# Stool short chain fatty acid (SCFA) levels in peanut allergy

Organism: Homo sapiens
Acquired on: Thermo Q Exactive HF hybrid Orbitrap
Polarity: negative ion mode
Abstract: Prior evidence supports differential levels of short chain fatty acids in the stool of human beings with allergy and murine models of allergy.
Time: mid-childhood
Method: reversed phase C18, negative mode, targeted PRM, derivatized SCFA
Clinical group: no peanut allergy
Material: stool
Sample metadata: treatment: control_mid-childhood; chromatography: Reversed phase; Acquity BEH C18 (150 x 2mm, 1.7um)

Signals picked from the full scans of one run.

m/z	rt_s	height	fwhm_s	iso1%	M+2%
243.0116	329	7.2e3	17	-	-
207.9844	329	6.9e3	8	-	-
154.0137	329	6.4e3	8	-	-
422.9455	329	6.3e3	6	-	-
322.9140	329	5.8e3	4	-	-
160.9147	329	5.5e3	18	-	-
339.9122	329	8.9e3	11	-	-
240.9247	329	6.1e3	2	-	-
341.9061	329	5.4e3	8	-	-
237.8976	329	5.1e3	9	-	-
194.9663	329	5.0e3	9	-	-
235.9624	329	5.7e3	5	-	-
272.9445	329	5.6e3	3	-	-
324.9085	329	5.3e3	9	-	-
457.1419	329	1.1e4	2	-	-
180.8120	329	9.4e3	18	-	-
260.0446	329	8.6e3	2	-	-
166.0137	329	6.4e3	3	-	-
190.9041	329	6.2e3	10	-	-
434.8737	329	5.0e3	6	-	-
180.0842	330	1.7e4	3	-	-
199.8993	330	1.3e4	6	-	-
292.0555	330	1.1e4	3	-	-
366.1722	330	9.5e3	2	-	-
173.1178	330	6.3e3	7	-	-
270.9488	330	6.2e3	27	-	-
177.9517	330	5.6e3	14	-	-
236.9122	330	6.6e3	6	-	-
189.0528	330	6.3e3	2	-	-
456.8795	330	5.5e3	4	-	-
350.9242	330	1.2e4	70	-	-
296.8905	330	8.3e3	29	-	-
294.1101	330	6.3e3	3	-	-
162.9117	331	4.9e3	3	-	-
418.8465	331	4.8e3	7	-	-
173.0813	331	2.9e4	6	-	-
181.0163	331	9.1e3	2	-	-
441.8930	331	5.8e3	3	-	-
355.8557	331	5.4e3	3	-	-
189.8885	331	5.3e3	8	-	-
365.9026	331	5.2e3	4	-	-
182.9211	331	1.4e4	5	-	-
336.1319	331	1.0e4	3	-	-
452.8631	331	5.0e3	4	-	-
280.9276	332	1.0e4	9	-	-
390.8926	332	5.6e3	2	-	-
369.9223	332	5.0e3	5	-	-
481.8771	332	4.8e3	6	-	-
416.0029	332	7.2e3	5	-	-
316.9326	332	7.2e3	4	-	-
356.9245	332	5.3e3	6	-	-
332.9324	332	7.0e3	4	-	-
361.0908	332	6.7e3	5	-	-
192.9323	332	6.6e3	10	-	-
259.9679	332	6.4e3	5	-	-
224.8828	332	5.4e3	3	-	-
176.8166	333	2.5e4	113	-	-
395.9090	333	1.7e4	59	-	-
281.9355	333	6.5e3	6	-	-
469.9136	333	6.5e3	6	-	-
416.8473	333	5.5e3	9	-	-
155.8734	333	5.2e3	4	-	-
324.9643	333	1.5e4	10	-	-
316.8969	333	5.4e3	3	-	-
344.9795	333	5.1e3	3	-	-
210.9294	333	5.0e3	2	-	-
218.0150	333	3.2e4	10	-	-
304.9069	333	1.1e4	8	-	-
316.0168	333	8.3e3	8	-	-
287.9131	333	6.9e3	3	-	-
279.9379	333	2.1e4	9	-	-
314.9356	333	1.8e4	10	-	-
294.0736	333	1.6e4	4	-	-
163.8967	333	6.8e3	12	-	-
354.8961	333	5.7e3	3	-	-
294.0348	334	2.4e4	9	-	-
436.8776	334	1.6e4	49	-	-
392.9520	334	1.4e4	8	-	-
306.9037	334	9.6e3	5	-	-
179.0331	334	6.9e3	10	-	-
186.8875	334	6.8e3	16	-	-
187.8731	334	6.4e3	6	-	-
193.9318	334	5.9e3	14	-	-
422.9455	334	5.8e3	2	-	-
240.9030	334	5.3e3	2	-	-
284.9323	334	5.3e3	9	-	-
261.9659	334	5.3e3	6	-	-
259.9196	334	5.2e3	3	-	-
174.9146	334	2.6e4	12	-	-
182.0475	334	8.6e3	11	-	-
277.9360	334	6.7e3	8	-	-
290.8737	334	6.4e3	13	-	-
236.9122	334	5.6e3	3	-	-
165.9299	334	5.5e3	15	-	-
271.9020	334	5.5e3	3	-	-
182.9209	334	1.6e4	4	-	-
325.9067	334	7.9e3	28	-	-
217.0213	334	7.1e3	7	-	-
237.9561	334	5.8e3	8	-	-
303.9323	334	5.2e3	4	-	-
365.8893	334	1.3e4	9	-	-
199.8992	334	1.3e4	4	-	-
180.9295	334	1.2e4	12	-	-
374.9070	335	2.7e4	68	-	-
238.0833	335	1.2e4	4	-	-
235.9625	335	5.9e3	10	-	-
220.9127	335	5.6e3	4	-	-
166.0137	335	8.5e3	5	-	-
249.9049	335	7.7e3	30	-	-
237.9076	335	6.3e3	3	-	-
317.8925	335	6.0e3	11	-	-
200.9402	335	6.0e3	8	-	-
261.8926	335	5.9e3	4	-	-
395.9617	335	5.8e3	5	-	-
322.9141	335	5.6e3	2	-	-
300.9193	335	5.3e3	4	-	-
316.0611	335	6.2e3	1	-	-
162.8383	335	5.9e3	8	-	-
280.9383	335	5.2e3	4	-	-
158.0144	335	5.2e3	7	-	-
239.9351	335	5.1e3	6	-	-
327.8598	335	4.8e3	2	-	-
235.8619	335	1.4e4	17	-	-
320.0503	335	6.5e3	3	-	-
298.8876	335	5.6e3	8	-	-
244.9603	335	5.5e3	2	-	-
292.8706	335	5.1e3	7	-	-
341.9059	335	4.9e3	3	-	-
180.8122	336	9.2e3	11	-	-
366.8880	336	6.3e3	8	-	-
333.1209	336	6.3e3	3	-	-
173.1177	336	5.8e3	3	-	-
156.9150	336	5.8e3	4	-	-
348.8595	336	5.5e3	3	-	-
181.9465	336	5.4e3	7	-	-
264.9095	336	5.3e3	3	-	-
393.8501	336	4.8e3	2	-	-
184.9180	336	6.0e3	8	-	-
355.8557	336	5.9e3	5	-	-
155.8733	336	5.4e3	2	-	-
171.9404	336	5.2e3	4	-	-
356.9245	336	5.0e3	3	-	-
366.1787	336	1.0e4	2	-	-
354.8960	336	5.9e3	3	-	-
189.0528	336	5.3e3	8	-	-
294.8854	337	1.4e4	97	-	-
183.9125	337	6.4e3	7	-	-
281.8550	337	5.3e3	2	-	-
198.9222	337	5.2e3	6	-	-
192.9323	337	4.9e3	6	-	-
174.9957	337	2.2e4	2	-	-
182.9211	337	1.2e4	4	-	-
235.9890	337	1.2e4	3	-	-
384.8629	337	6.6e3	29	-	-
365.9026	337	5.4e3	3	-	-
415.8672	337	5.0e3	5	-	-
250.9649	338	1.6e4	84	-	-
199.8991	338	1.4e4	5	-	-
375.1428	338	1.0e4	3	-	-
314.8743	338	7.6e3	32	-	-
458.8624	338	7.0e3	8	-	-
244.8881	338	5.8e3	7	-	-
220.9127	338	4.9e3	3	-	-
197.0427	338	4.9e3	4	-	-
322.9140	338	4.8e3	4	-	-
329.1372	338	1.6e4	3	-	-
224.8828	338	5.8e3	3	-	-
207.9758	338	5.5e3	3	-	-
411.8818	338	4.9e3	8	-	-
196.9464	338	1.0e4	12	-	-
400.9099	338	8.4e3	12	-	-
301.0309	338	6.9e3	8	-	-
376.9043	338	6.9e3	7	-	-
267.8871	338	5.4e3	4	-	-
174.9147	338	2.3e4	2	-	-
166.0137	338	7.7e3	3	-	-
248.8912	338	5.4e3	15	-	-
288.9150	338	4.8e3	4	-	-
464.8792	339	8.3e3	8	-	-
196.9465	339	8.9e3	4	-	-
237.9077	339	5.6e3	1	-	-
168.9196	339	6.1e3	7	-	-
377.8443	339	5.5e3	3	-	-
187.9339	340	7.3e3	10	-	-
186.8874	340	5.9e3	6	-	-
151.0392	340	5.8e3	18	-	-
236.9122	340	6.2e3	4	-	-
207.9849	340	5.7e3	6	-	-
172.8673	340	5.0e3	3	-	-
438.8743	340	9.2e3	2	-	-
254.9417	340	8.4e3	30	-	-
174.8866	340	7.1e3	10	-	-
171.1020	340	6.8e3	6	-	-
234.9341	341	8.5e3	32	-	-
324.9429	341	6.5e3	20	-	-
272.9445	341	5.3e3	7	-	-
174.9140	341	2.7e4	7	-	-
230.8869	341	9.2e3	4	-	-
362.9414	341	8.5e3	35	-	-
274.9606	341	6.6e3	6	-	-
242.8767	341	8.9e3	14	-	-
155.0708	341	5.9e3	3	-	-
270.1258	342	1.0e4	1	-	-
360.9747	342	7.9e3	19	-	-
441.8932	342	6.2e3	9	-	-
197.1075	342	1.6e4	2	-	-
442.8945	342	1.4e4	32	-	-
244.9397	342	1.0e4	47	-	-
169.0500	342	9.2e3	6	-	-
469.9135	342	7.7e3	5	-	-
156.9868	342	7.3e3	10	-	-
301.1237	342	1.2e4	1	-	-
327.9215	343	2.8e4	96	-	-
452.0671	343	1.6e4	3	-	-
384.8754	343	1.1e4	3	-	-
450.0717	343	2.9e4	7	-	-
322.9045	343	1.8e4	6	-	-
462.8793	343	1.1e4	25	-	-
295.0530	343	3.1e4	6	-	-
366.9890	343	2.0e4	3	-	-
401.9260	343	1.4e4	32	-	-
246.9365	344	3.2e4	105	-	-
277.0023	344	3.2e4	8	-	-
285.0923	344	3.2e4	6	-	-
333.0513	344	2.9e4	5	-	-
244.9855	344	1.8e4	3	-	-
181.0156	344	1.6e4	19	-	-
297.0010	344	3.2e4	6	-	-
197.8116	344	3.1e4	5	-	-
196.3432	344	3.0e4	4	-	-
365.8895	344	1.6e4	3	-	-
304.1443	344	1.1e4	3	-	-
194.1069	344	3.1e4	2	-	-
282.9368	344	2.0e4	98	-	-
150.0188	344	1.5e4	7	-	-
300.9968	345	2.5e4	5	-	-
407.9911	345	2.3e4	7	-	-
399.9576	345	2.3e4	6	-	-
179.0647	345	2.3e4	5	-	-
379.9223	345	1.9e4	17	-	-
340.0033	345	2.3e4	6	-	-
420.9073	345	2.2e4	7	-	-
293.9537	345	1.9e4	6	-	-
298.9700	345	1.4e4	5	-	-
279.0003	345	2.9e4	8	-	-
236.0468	345	1.9e4	2	-	-
231.0308	345	1.5e4	5	-	-
176.0459	345	2.8e4	4	-	-
332.9222	345	1.7e4	4	-	-
337.8894	345	1.5e4	22	-	-
333.9670	346	2.3e4	6	-	-
471.9568	346	2.2e4	6	-	-
323.9382	346	2.0e4	10	-	-
157.0499	346	1.4e4	7	-	-
291.9560	346	3.2e4	5	-	-
215.0094	346	3.2e4	3	-	-
321.9413	346	3.0e4	9	-	-
448.0713	346	2.6e4	4	-	-
447.0529	346	2.4e4	3	-	-
297.9621	346	2.0e4	10	-	-
261.0690	346	1.7e4	2	-	-
222.0881	346	2.6e4	4	-	-
430.1144	346	2.4e4	6	-	-
234.0432	346	2.1e4	2	-	-
209.9352	346	1.8e4	4	-	-
182.8962	346	1.5e4	6	-	-
295.9824	346	2.4e4	6	-	-
308.9166	346	2.1e4	68	-	-
329.1034	346	1.8e4	3	-	-
343.0069	346	1.7e4	4	-	-
328.9512	347	2.2e4	7	-	-
445.0524	347	2.2e4	5	-	-
325.9014	347	2.1e4	68	-	-
407.9705	347	1.6e4	3	-	-
258.0563	347	3.1e4	6	-	-
286.9084	347	2.4e4	3	-	-
425.0991	347	2.4e4	4	-	-
250.9649	347	2.2e4	5	-	-
283.9136	347	2.2e4	1	-	-
365.8896	347	1.6e4	5	-	-
292.0344	347	1.5e4	3	-	-
275.9814	347	1.4e4	2	-	-
336.1032	347	1.3e4	2	-	-
199.9359	347	1.9e4	63	-	-
343.8675	347	1.4e4	31	-	-
294.8855	347	1.4e4	8	-	-
292.9460	348	3.2e4	6	-	-
256.0383	348	1.4e4	3	-	-
277.8770	348	1.3e4	12	-	-
322.8871	348	1.8e4	70	-	-
154.9274	348	1.1e4	7	-	-
275.9064	348	1.1e4	47	-	-
162.0189	348	2.0e4	6	-	-
321.1207	348	1.7e4	3	-	-
454.2581	348	1.6e4	2	-	-
235.9904	348	1.3e4	14	-	-
200.1654	348	1.3e4	2	-	-
324.8592	348	1.1e4	3	-	-
171.1020	348	6.6e3	63	-	-
226.9274	349	1.9e4	19	-	-
294.9433	349	1.1e4	4	-	-
163.9406	349	1.1e4	25	-	-
273.9187	349	1.0e4	64	-	-
352.9197	349	9.5e3	2	-	-
254.9417	349	7.6e3	9	-	-
401.1712	349	2.3e4	3	-	-
399.9203	349	1.7e4	65	-	-
230.8869	349	8.5e3	4	-	-
398.8870	349	8.3e3	6	-	-
396.8823	349	8.0e3	19	-	-
172.9291	349	8.0e3	19	-	-
239.1229	349	6.7e3	17	-	-
291.9516	349	6.0e3	3	-	-
234.1580	349	1.3e4	2	-	-
301.9346	349	9.3e3	34	-	-
384.8754	349	8.1e3	9	-	-
447.1771	350	1.1e4	1	-	-
265.9109	350	9.6e3	63	-	-
230.8999	350	7.6e3	62	-	-
191.1074	350	6.6e3	5	-	-
271.9023	350	5.4e3	3	-	-
180.9285	350	1.2e4	6	-	-
309.8704	350	1.1e4	64	-	-
197.9227	350	1.0e4	35	-	-
182.9455	350	9.3e3	5	-	-
240.9249	350	7.9e3	13	-	-
384.8629	350	7.7e3	2	-	-
214.9484	350	6.4e3	8	-	-
174.9142	350	2.5e4	9	-	-
199.8988	350	1.6e4	3	-	-
235.8609	350	1.3e4	7	-	-
324.8826	350	1.1e4	32	-	-
339.8851	350	1.1e4	3	-	-
241.8921	350	1.0e4	54	-	-
495.8467	350	9.1e3	3	-	-
221.9027	350	8.7e3	6	-	-
280.9384	350	8.4e3	4	-	-
352.8726	350	8.3e3	28	-	-
489.8301	350	7.9e3	11	-	-
254.9266	350	7.4e3	21	-	-
164.8948	350	6.8e3	45	-	-
380.9233	350	6.1e3	7	-	-
207.8769	350	6.0e3	6	-	-
161.8933	350	5.9e3	29	-	-
163.0392	350	5.6e3	4	-	-
366.9312	350	9.3e3	47	-	-
351.9013	350	7.9e3	16	-	-
218.9701	350	7.8e3	12	-	-
208.0361	350	7.4e3	3	-	-
315.8641	350	6.9e3	27	-	-
270.9488	350	6.4e3	2	-	-
298.8877	350	5.7e3	2	-	-
158.0144	350	5.4e3	4	-	-
255.9510	351	1.4e4	65	-	-
180.8122	351	7.6e3	6	-	-
271.9248	351	6.7e3	3	-	-
151.0392	351	6.4e3	3	-	-
166.9260	351	1.2e4	5	-	-
325.8626	351	1.0e4	9	-	-
196.9462	351	9.9e3	5	-	-
236.1040	351	8.1e3	36	-	-
183.9126	351	7.5e3	2	-	-
196.8846	351	7.1e3	33	-	-
236.9122	351	6.3e3	2	-	-
190.9042	351	4.8e3	5	-	-
417.9256	351	1.1e4	38	-	-
318.9525	351	8.0e3	17	-	-
187.8883	351	7.0e3	37	-	-
185.9156	351	5.1e3	6	-	-
250.0470	352	2.7e4	3	-	-
248.9096	352	6.0e3	7	-	-
186.8875	352	5.9e3	4	-	-
294.0736	352	1.7e4	8	-	-
231.9554	352	7.3e3	18	-	-
197.0276	352	7.0e3	7	-	-
248.8871	352	1.6e4	47	-	-
182.9214	352	1.0e4	1	-	-
376.9043	352	7.7e3	8	-	-
327.8973	352	7.1e3	50	-	-
441.8932	352	6.6e3	3	-	-
392.8468	352	6.5e3	13	-	-
193.9319	352	5.6e3	5	-	-
475.8606	352	5.0e3	3	-	-
225.0618	352	4.9e3	2	-	-
154.8976	352	1.1e4	64	-	-
283.9471	352	8.4e3	57	-	-
407.8727	352	8.0e3	55	-	-
416.8473	352	5.4e3	3	-	-
178.9935	352	5.4e3	15	-	-
279.1102	352	5.1e3	2	-	-
237.9077	353	6.7e3	3	-	-
158.8923	353	6.2e3	9	-	-
327.9071	353	6.0e3	2	-	-
316.8970	353	4.9e3	2	-	-
288.9368	353	9.6e3	63	-	-
300.9322	353	6.9e3	50	-	-
302.0457	353	6.7e3	3	-	-
185.0062	353	6.2e3	29	-	-
162.8383	353	5.4e3	2	-	-
345.8646	353	5.2e3	3	-	-
